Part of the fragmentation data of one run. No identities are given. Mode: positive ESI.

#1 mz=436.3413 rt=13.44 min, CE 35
strong (>30%): 390.920

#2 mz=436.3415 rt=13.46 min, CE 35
strong (>30%): 390.949

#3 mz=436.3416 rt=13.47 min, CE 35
strong (>30%): 390.962

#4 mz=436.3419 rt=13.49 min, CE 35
strong (>30%): 390.978

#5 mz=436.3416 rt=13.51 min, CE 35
strong (>30%): 390.933
weak (<5%): 149.109

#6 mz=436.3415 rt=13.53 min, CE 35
strong (>30%): 390.948
weak (<5%): 149.059

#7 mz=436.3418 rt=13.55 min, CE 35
strong (>30%): 390.956
medium (5-30%): 390.318
weak (<5%): 149.135

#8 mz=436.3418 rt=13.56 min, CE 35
strong (>30%): 390.949
medium (5-30%): 390.340

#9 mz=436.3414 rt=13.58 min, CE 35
strong (>30%): 390.956
weak (<5%): 149.110

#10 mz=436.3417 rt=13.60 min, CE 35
strong (>30%): 390.909

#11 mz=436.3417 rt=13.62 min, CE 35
strong (>30%): 390.929

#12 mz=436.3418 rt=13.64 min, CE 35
strong (>30%): 390.955

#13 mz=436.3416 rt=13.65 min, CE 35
strong (>30%): 390.887
weak (<5%): 149.125

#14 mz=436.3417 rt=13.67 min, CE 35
strong (>30%): 390.947
weak (<5%): 149.096

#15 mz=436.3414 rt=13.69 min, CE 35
strong (>30%): 390.905

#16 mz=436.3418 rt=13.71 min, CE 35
strong (>30%): 390.890

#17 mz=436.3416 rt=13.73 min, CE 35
strong (>30%): 390.904
weak (<5%): 149.084

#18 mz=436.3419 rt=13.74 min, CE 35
strong (>30%): 390.960
weak (<5%): 149.032

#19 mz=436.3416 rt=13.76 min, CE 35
strong (>30%): 390.933
weak (<5%): 149.027

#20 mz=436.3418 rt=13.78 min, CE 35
strong (>30%): 390.965

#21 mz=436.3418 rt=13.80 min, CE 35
strong (>30%): 390.993

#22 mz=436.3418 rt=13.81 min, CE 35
strong (>30%): 391.052
medium (5-30%): 390.439
weak (<5%): 149.102

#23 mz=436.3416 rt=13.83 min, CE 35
strong (>30%): 390.926
weak (<5%): 149.172

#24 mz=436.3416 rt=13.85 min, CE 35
strong (>30%): 390.952

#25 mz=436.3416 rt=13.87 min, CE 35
strong (>30%): 390.976
weak (<5%): 149.044

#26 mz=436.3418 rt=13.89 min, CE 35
strong (>30%): 391.002
medium (5-30%): 390.396
weak (<5%): 149.166

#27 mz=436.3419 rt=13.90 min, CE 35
strong (>30%): 390.966

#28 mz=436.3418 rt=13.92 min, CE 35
strong (>30%): 390.927

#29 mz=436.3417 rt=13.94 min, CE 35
strong (>30%): 390.930
weak (<5%): 149.110

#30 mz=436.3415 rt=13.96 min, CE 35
strong (>30%): 390.913
weak (<5%): 149.100

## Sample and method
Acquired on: LTQ-FT (Thermo Fisher Scientific)
Sample: a blank or control run
Dataset: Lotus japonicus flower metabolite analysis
